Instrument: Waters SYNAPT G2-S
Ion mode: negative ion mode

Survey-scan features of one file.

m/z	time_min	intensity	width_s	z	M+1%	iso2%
481.256	8.72	3.9e3	5	1	17	-
288.619	8.77	4.1e3	23	1	22	-
621.303	8.79	3.1e4	6	1	31	6
309.174	8.79	1.7e4	6	1	13	-
278.188	8.82	1.8e5	16	-	-	-
555.272	8.82	6.0e4	5	1	25	-
507.272	8.82	2.7e4	6	1	25	-
577.357	8.82	2.6e4	9	1	31	13
345.172	8.82	2.5e4	16	1	17	7
277.254	8.82	1.2e4	6	-	-	-
631.347	8.82	1.1e4	4	1	34	-
417.101	8.82	8.0e3	12	1	28	13
280.184	8.82	6.0e3	16	-	-	-
377.109	8.82	5.0e3	10	1	28	-
531.272	8.83	4.8e3	5	-	-	-
434.236	8.87	9.6e3	5	1	26	-
725.350	8.87	4.8e3	16	1	41	-
386.236	8.88	6.9e4	5	1	19	-
279.163	8.88	8.9e3	8	1	15	-
410.236	8.90	3.0e4	4	1	24	-
507.272	8.94	4.4e4	4	1	23	5
621.303	8.94	2.1e4	7	1	28	-
353.200	8.94	1.7e4	4	1	16	-
277.184	8.95	1.4e6	16	-	-	-
571.288	8.95	2.2e5	6	1	23	4
311.168	8.95	2.0e5	7	1	15	4
279.182	8.95	4.9e4	16	-	-	-
568.267	8.95	2.9e4	6	1	28	-
597.303	8.95	2.3e4	6	1	27	-
520.267	8.95	1.9e4	5	1	25	-
275.169	8.95	1.4e4	12	1	15	-
746.511	8.95	1.4e4	18	-	-	-
313.238	8.95	8.8e3	5	-	-	-
790.537	8.95	6.8e3	61	1	56	-
772.525	8.95	6.1e3	23	-	-	-
557.286	8.95	5.5e3	5	1	35	-
645.324	8.95	4.9e3	5	1	28	-
639.276	8.95	4.7e3	6	1	32	-
831.657	8.95	4.6e3	49	1	50	15
714.505	8.95	4.6e3	36	1	42	-
740.520	8.95	4.5e3	54	1	47	-
777.549	8.95	4.4e3	74	1	36	-
792.550	8.95	3.9e3	23	-	-	-
669.324	8.97	6.8e3	13	1	35	-
856.604	8.97	5.6e3	107	1	53	25
902.518	8.97	4.2e3	63	-	-	-
544.267	9.00	1.2e4	6	1	30	-
831.592	9.00	1.1e4	114	-	-	-
397.226	9.02	9.2e3	6	1	25	-
770.567	9.03	6.2e3	182	1	51	-
441.252	9.05	6.2e3	5	-	-	-
483.272	9.07	9.1e3	5	-	-	-
830.588	9.08	2.4e4	114	-	-	-
520.267	9.08	1.1e4	5	1	26	-
544.267	9.08	9.2e3	5	-	-	-
832.598	9.08	5.1e3	107	-	-	-
485.278	9.08	3.9e3	5	-	-	-
412.252	9.10	7.7e3	5	-	-	-
362.237	9.12	5.3e4	6	1	17	-
597.304	9.12	3.6e4	7	1	27	-
827.415	9.12	8.6e3	18	1	41	14
395.310	9.14	4.7e5	4	1	20	-
629.332	9.14	1.3e4	5	-	-	-
570.282	9.14	5.6e3	6	-	-	-
883.442	9.14	4.7e3	19	1	49	15
695.339	9.14	4.5e3	19	1	39	-
421.226	9.15	1.2e5	6	1	18	7
843.412	9.15	1.8e4	15	1	39	14
391.284	9.15	4.0e3	4	-	-	-
498.262	9.18	2.0e4	4	1	27	-
881.427	9.18	4.0e3	22	1	54	-
825.401	9.20	1.8e4	19	1	38	-
483.272	9.22	8.4e4	4	1	21	4
293.180	9.22	4.8e4	7	1	13	4
279.196	9.22	3.9e4	4	1	15	-
359.187	9.22	8.6e3	7	1	20	-
591.372	9.22	4.4e3	9	1	37	-
509.288	9.23	2.5e4	6	1	25	7
291.200	9.25	7.6e5	14	1	13	4
546.283	9.25	7.8e3	5	1	26	-
787.386	9.25	3.8e3	21	1	45	-
395.310	9.27	8.6e5	4	1	21	3
463.297	9.27	2.6e4	3	1	25	-
394.303	9.27	1.6e4	3	-	-	-
771.390	9.27	1.2e4	30	1	36	11
605.388	9.27	1.0e4	8	1	37	18
841.397	9.27	7.1e3	19	1	43	-
855.412	9.27	4.7e3	20	1	48	-
388.252	9.28	2.7e4	5	1	22	6
391.285	9.28	1.0e4	4	-	-	-
865.433	9.28	5.5e3	33	1	57	-
498.262	9.30	2.3e4	4	-	-	-
452.278	9.30	5.1e3	4	-	-	-
823.386	9.30	4.0e3	25	-	-	-
325.184	9.32	9.8e4	9	1	17	5
450.262	9.32	6.0e3	5	-	-	-
585.303	9.32	5.1e3	7	-	-	-
586.311	9.34	6.5e3	5	1	33	-
538.314	9.36	5.4e3	6	-	-	-
475.261	9.38	5.9e3	6	-	-	-
293.208	9.38	5.6e3	16	-	-	-
685.353	9.40	1.3e4	22	1	37	11
631.383	9.40	6.4e3	3	-	-	-
713.350	9.42	2.5e4	19	1	32	-
769.376	9.42	2.4e4	19	1	38	-
809.402	9.43	1.1e4	27	1	38	-
739.365	9.43	1.0e4	22	1	41	-
496.267	9.43	9.4e3	6	1	24	-
753.381	9.45	1.7e5	15	1	32	8
337.205	9.45	8.6e3	5	1	14	-
522.283	9.47	1.9e4	6	1	26	-
281.212	9.47	9.0e3	4	-	-	-
450.262	9.48	1.8e4	4	1	22	-
683.339	9.50	4.1e4	18	1	32	-
701.350	9.50	2.2e4	21	1	31	9
538.313	9.52	1.4e4	5	1	26	-
524.277	9.56	2.3e5	5	1	23	-
624.202	9.56	2.2e4	5	1	37	11
479.285	9.56	1.2e4	10	1	26	-
592.264	9.56	8.7e3	5	-	-	-
327.233	9.56	7.7e3	5	-	-	-
307.194	9.56	7.6e3	8	1	19	-
381.231	9.56	5.8e3	6	-	-	-
317.212	9.58	4.6e3	4	-	-	-
697.355	9.60	2.3e5	16	1	29	6
476.277	9.60	8.9e4	4	1	22	-
807.391	9.60	4.6e4	20	1	38	-
715.365	9.60	2.4e4	19	1	35	-
612.329	9.60	1.6e4	3	1	30	-
576.202	9.60	1.2e4	4	-	-	-
552.308	9.60	7.0e3	3	-	-	-
500.277	9.62	2.9e5	4	1	21	4
600.202	9.62	3.0e4	3	1	36	-
303.233	9.62	1.6e4	4	1	18	-
568.265	9.62	7.7e3	4	1	30	-
522.282	9.63	1.3e4	7	1	34	-
636.259	9.63	1.2e4	5	1	40	-
279.233	9.63	8.5e3	5	1	17	-
779.395	9.63	7.3e3	25	1	37	-
810.528	9.63	6.2e3	5	-	-	-
564.329	9.65	1.1e5	4	1	25	5
504.308	9.65	5.1e4	4	1	26	6
588.329	9.65	4.8e4	4	1	28	-
751.365	9.65	4.4e4	18	1	36	-
765.380	9.65	2.4e4	24	1	38	15
528.308	9.65	2.3e4	4	1	29	-
709.355	9.65	6.8e3	24	1	37	-
660.258	9.65	5.8e3	4	-	-	-
824.544	9.65	5.7e3	4	-	-	-
821.406	9.67	2.9e4	22	1	41	15
524.277	9.68	2.5e5	5	1	25	-
339.199	9.68	3.9e4	10	1	19	7
624.202	9.68	2.9e4	5	1	36	-
317.212	9.68	4.9e3	5	-	-	-
741.379	9.68	4.9e3	36	1	39	-
850.441	9.68	4.0e3	24	1	41	-
303.199	9.70	5.1e3	16	1	14	-
305.215	9.73	4.0e5	19	1	14	4
500.277	9.73	2.5e5	4	1	23	-
478.292	9.73	2.0e4	14	1	33	-
612.328	9.73	1.7e4	5	1	32	-
725.382	9.73	1.1e4	26	-	-	-
552.308	9.73	8.4e3	5	1	37	-
568.264	9.73	7.8e3	5	-	-	-
489.276	9.73	4.1e3	8	1	32	-
599.318	9.75	3.4e5	10	1	25	4
476.277	9.75	1.6e5	5	1	21	-
600.201	9.75	3.5e4	4	1	37	-
576.202	9.75	2.4e4	3	-	-	-
793.411	9.75	1.5e4	23	1	42	23
849.437	9.75	7.8e3	27	-	-	-
303.232	9.75	5.6e3	5	-	-	-
578.215	9.75	4.9e3	8	1	29	-
699.242	9.75	4.2e3	11	1	39	-
526.292	9.76	3.2e4	4	1	26	-
279.233	9.76	5.8e3	8	-	-	-
723.370	9.78	4.8e4	21	1	33	-
588.329	9.78	3.5e4	4	1	27	-
528.308	9.78	2.4e4	4	1	24	-
660.259	9.78	4.3e3	4	-	-	-
564.329	9.80	1.2e5	4	1	27	5
504.308	9.80	7.1e4	4	1	25	5
390.267	9.80	1.5e4	6	1	21	5
636.259	9.80	1.2e4	4	1	34	-
824.544	9.80	9.9e3	4	1	47	-
814.556	9.80	8.3e3	3	-	-	-
233.155	9.82	7.5e3	4	-	-	-
295.228	9.83	1.2e5	5	1	16	-
363.214	9.83	6.2e3	6	1	24	-
271.228	9.83	3.8e3	6	-	-	-
277.217	9.85	9.8e3	5	1	15	-
307.222	9.85	4.9e3	11	-	-	-
749.385	9.87	1.0e4	21	1	47	-
221.154	9.87	6.3e3	3	-	-	-
526.293	9.88	2.7e4	5	1	25	-
502.292	9.91	1.8e4	5	-	-	-
319.228	9.91	1.2e4	5	-	-	-
293.212	9.93	1.8e4	7	1	18	-
847.427	9.93	1.0e4	27	-	-	-
614.344	9.93	4.5e3	7	1	30	-
452.277	9.95	8.2e4	4	1	18	-
590.345	9.95	1.3e4	4	1	35	-
552.202	9.95	1.1e4	4	1	38	-
530.323	9.95	6.9e3	4	-	-	-
297.243	9.96	1.2e4	4	-	-	-
511.302	9.98	8.6e3	8	1	24	-
255.233	9.98	6.9e3	7	1	18	-
540.329	10.00	1.0e5	4	1	22	4
480.308	10.00	5.2e4	4	1	22	-
343.227	10.00	9.8e3	5	1	23	-
612.259	10.00	8.9e3	4	-	-	-
861.437	10.02	7.6e3	27	-	-	-
502.292	10.05	2.6e4	5	1	25	-
494.360	10.07	1.7e4	17	1	26	-
590.344	10.10	1.2e4	5	-	-	-
530.323	10.10	6.5e3	5	-	-	-
982.517	10.10	5.8e3	46	1	71	-
297.243	10.11	1.0e4	7	1	27	-
452.277	10.13	5.3e5	4	1	19	2
552.202	10.13	8.4e4	4	1	30	-
520.264	10.13	1.3e4	4	-	-	-
927.540	10.13	7.0e3	6	-	-	-
321.240	10.13	5.6e3	15	-	-	-
526.292	10.13	5.6e3	4	-	-	-
947.606	10.15	1.0e4	3	-	-	-
478.293	10.16	8.0e4	4	1	22	-
578.218	10.16	1.2e4	5	1	34	-
281.248	10.16	7.9e3	5	-	-	-
664.344	10.16	5.8e3	29	1	37	-
540.329	10.18	5.8e5	4	1	23	4
480.308	10.18	3.8e5	4	1	20	3
612.259	10.18	2.4e4	4	1	33	10
255.233	10.18	1.6e4	7	1	15	-
1035.658	10.18	1.4e4	4	-	-	-
608.318	10.18	8.5e3	32	1	36	-
800.543	10.18	8.2e3	6	1	42	-
814.559	10.18	6.7e3	5	1	53	-
739.400	10.20	3.8e3	26	-	-	-
566.344	10.22	3.6e4	4	1	28	5
506.324	10.22	1.6e4	5	1	27	-
528.308	10.23	2.6e4	5	1	28	-
628.233	10.23	4.9e3	5	-	-	-
297.243	10.25	4.2e3	5	-	-	-
678.359	10.28	4.5e3	22	-	-	-
319.231	10.30	2.3e5	17	1	15	5
379.315	10.30	2.1e5	3	1	22	-
447.302	10.30	1.2e4	3	-	-	-
846.434	10.30	6.4e3	52	-	-	-
874.463	10.30	5.1e3	48	-	-	-
951.535	10.31	7.5e3	44	1	40	20
295.228	10.31	5.9e3	8	1	18	-
873.455	10.31	4.6e3	45	-	-	-
478.292	10.33	3.8e5	4	1	21	3
883.530	10.33	8.5e4	49	1	44	24
859.529	10.33	7.6e4	48	1	42	11
865.498	10.33	7.2e4	41	1	49	-
857.514	10.33	5.4e4	53	1	46	-
578.217	10.33	5.0e4	4	1	32	10
833.514	10.33	3.8e4	66	1	44	12
931.514	10.33	2.0e4	65	1	50	31
963.504	10.33	1.6e4	36	1	46	-
947.508	10.33	1.6e4	38	1	49	-
949.523	10.33	1.3e4	49	1	50	-
965.517	10.33	1.3e4	44	1	45	-
981.514	10.33	1.2e4	45	-	-	-
281.248	10.33	1.1e4	5	1	20	-
546.279	10.33	6.9e3	5	1	33	-
468.305	10.33	6.7e3	36	-	-	-
901.540	10.33	5.5e3	83	-	-	-
891.480	10.33	5.3e3	51	1	65	-
907.478	10.33	4.9e3	43	1	89	78
477.303	10.33	4.4e3	47	-	-	-
967.534	10.35	1.4e4	44	1	51	23
875.486	10.35	5.0e3	73	1	81	-
877.501	10.35	4.9e3	43	1	43	25
704.375	10.35	4.4e3	28	-	-	-
528.307	10.36	1.6e4	4	1	28	-
566.344	10.38	9.4e4	4	1	25	5
436.282	10.38	6.5e4	4	1	20	-
506.323	10.38	5.6e4	4	1	24	5
536.206	10.38	1.1e4	4	-	-	-
638.274	10.38	5.5e3	5	1	41	-
438.294	10.40	5.2e3	5	-	-	-
524.298	10.46	1.2e5	13	1	22	4
847.438	10.46	1.9e4	41	1	55	-
624.222	10.46	6.0e3	13	1	40	16
437.266	10.48	1.5e4	13	1	24	-
965.423	10.48	9.3e3	30	1	68	31
504.308	10.53	4.4e3	4	1	27	-
622.334	10.55	4.1e3	32	-	-	-
462.298	10.56	1.4e4	5	1	24	-
299.259	10.58	7.9e3	4	1	19	-
465.303	10.60	4.6e5	36	1	25	6
554.345	10.66	6.2e3	3	-	-	-
494.325	10.66	4.1e3	5	-	-	-
489.258	10.70	3.0e4	6	1	31	8
867.508	10.71	1.2e4	70	-	-	-
687.542	10.78	1.2e4	65	1	42	-
747.562	10.83	2.1e4	55	1	41	-
802.557	10.83	1.6e4	89	1	50	21
828.572	10.84	8.7e3	126	-	-	-
480.308	10.88	9.6e4	4	1	21	3
580.233	10.88	1.3e4	4	1	32	-
283.264	10.88	8.0e3	4	1	21	-
573.206	10.93	7.9e3	13	1	42	13
489.276	10.93	7.7e3	12	1	30	7
612.349	10.93	4.1e3	5	-	-	-
568.360	10.95	1.3e4	6	1	33	-
508.340	10.96	7.3e3	6	1	30	-
473.281	10.98	2.9e6	13	1	28	3
301.217	10.98	8.2e4	4	1	19	-
457.250	10.98	1.4e4	14	1	41	8
277.217	11.08	3.3e4	3	1	17	-
480.309	11.10	5.9e5	4	1	21	3
580.233	11.10	6.1e4	4	1	33	9
283.264	11.10	1.5e4	4	1	18	-
909.545	11.19	1.1e4	49	1	51	-
843.465	11.19	5.2e3	28	1	52	-
862.430	11.19	5.2e3	27	1	70	-
821.521	11.19	4.9e3	33	1	42	-
854.587	11.19	4.1e3	39	1	55	-
568.360	11.21	5.5e4	5	1	26	5
508.339	11.21	3.8e4	5	1	24	5
506.324	11.21	8.5e3	6	1	30	-
829.575	11.21	4.4e3	98	-	-	-
271.228	11.23	6.4e3	4	-	-	-
327.233	11.24	7.1e5	4	1	19	-
283.243	11.24	9.1e4	3	1	18	-
808.545	11.24	1.7e4	19	1	48	15
819.513	11.24	1.5e4	25	1	63	-
842.463	11.24	9.0e3	26	-	-	-
747.515	11.26	2.1e5	18	1	41	-
773.530	11.26	3.9e4	19	-	-	-
763.508	11.26	2.2e4	17	-	-	-
871.530	11.26	1.4e4	76	1	50	-
782.495	11.26	1.3e4	30	1	44	15
808.510	11.26	9.7e3	32	1	51	16
841.498	11.26	8.8e3	22	1	51	-
772.523	11.26	8.6e3	19	-	-	-
738.505	11.26	7.8e3	18	1	55	-
867.464	11.26	7.3e3	37	1	46	-
806.495	11.26	7.0e3	32	1	65	-
868.516	11.26	5.7e3	22	1	66	-
881.511	11.26	5.0e3	71	-	-	-
745.499	11.26	4.7e3	19	-	-	-
794.531	11.26	4.0e3	32	-	-	-
303.233	11.28	9.8e3	4	-	-	-
762.505	11.38	5.3e4	17	-	-	-
253.217	11.38	4.0e4	5	1	16	-
788.520	11.38	2.4e4	17	1	58	-
749.522	11.38	2.0e4	18	-	-	-
764.518	11.38	1.7e4	18	1	41	-
866.461	11.38	1.3e4	32	-	-	-
817.499	11.38	8.8e3	31	1	65	-
874.556	11.38	7.6e3	27	-	-	-
771.515	11.38	5.8e3	18	-	-	-
577.297	11.38	5.4e3	5	1	26	-
303.233	11.39	9.4e5	5	1	17	-
464.313	11.39	9.0e4	5	-	-	-
839.483	11.39	1.0e4	14	1	56	-
479.319	11.39	6.0e3	24	1	42	-
564.238	11.39	4.2e3	6	1	38	-
329.248	11.46	9.4e4	3	1	19	-
279.233	11.51	1.3e6	5	1	16	1
766.536	11.51	2.5e5	7	1	40	14
742.536	11.51	9.3e4	7	1	39	12
774.538	11.51	4.1e4	7	1	37	-
750.540	11.51	3.9e4	7	1	39	14
776.555	11.51	2.5e4	7	1	43	15
584.524	11.51	2.2e4	5	1	39	8
379.158	11.51	1.7e4	5	-	-	-
792.551	11.51	1.2e4	8	1	50	-
714.505	11.51	1.1e4	8	1	38	-
722.510	11.51	1.1e4	7	1	49	-
790.533	11.51	9.9e3	9	1	40	-
538.519	11.51	9.8e3	5	1	35	-
716.520	11.51	7.8e3	7	1	39	-
574.495	11.51	7.2e3	10	1	39	41
740.520	11.51	6.7e3	8	1	41	-
524.277	11.51	6.2e3	10	1	32	-
692.617	11.51	6.1e3	6	1	46	16
724.524	11.51	6.0e3	8	1	39	-
688.490	11.51	5.4e3	7	1	44	17
770.509	11.51	4.8e3	8	-	-	-
451.318	11.51	3.8e3	17	-	-	-
463.288	11.53	1.1e4	35	1	28	-
466.329	11.58	1.9e4	8	1	26	6
329.248	11.61	2.1e4	4	1	25	-
305.248	11.66	1.0e5	3	1	20	2
267.233	11.70	4.3e3	5	-	-	-
305.248	11.81	1.3e4	3	1	24	-
331.264	11.83	3.2e4	4	1	21	-
750.541	11.94	1.8e4	10	1	45	17
299.259	11.94	1.8e4	5	1	17	-
776.556	11.94	1.2e4	10	1	42	-
357.280	11.94	7.1e3	3	1	34	-
255.233	11.96	5.0e5	3	1	13	-
766.537	11.96	1.5e5	10	1	42	17
747.516	11.96	4.6e4	10	1	44	-
742.537	11.96	4.3e4	10	1	42	14
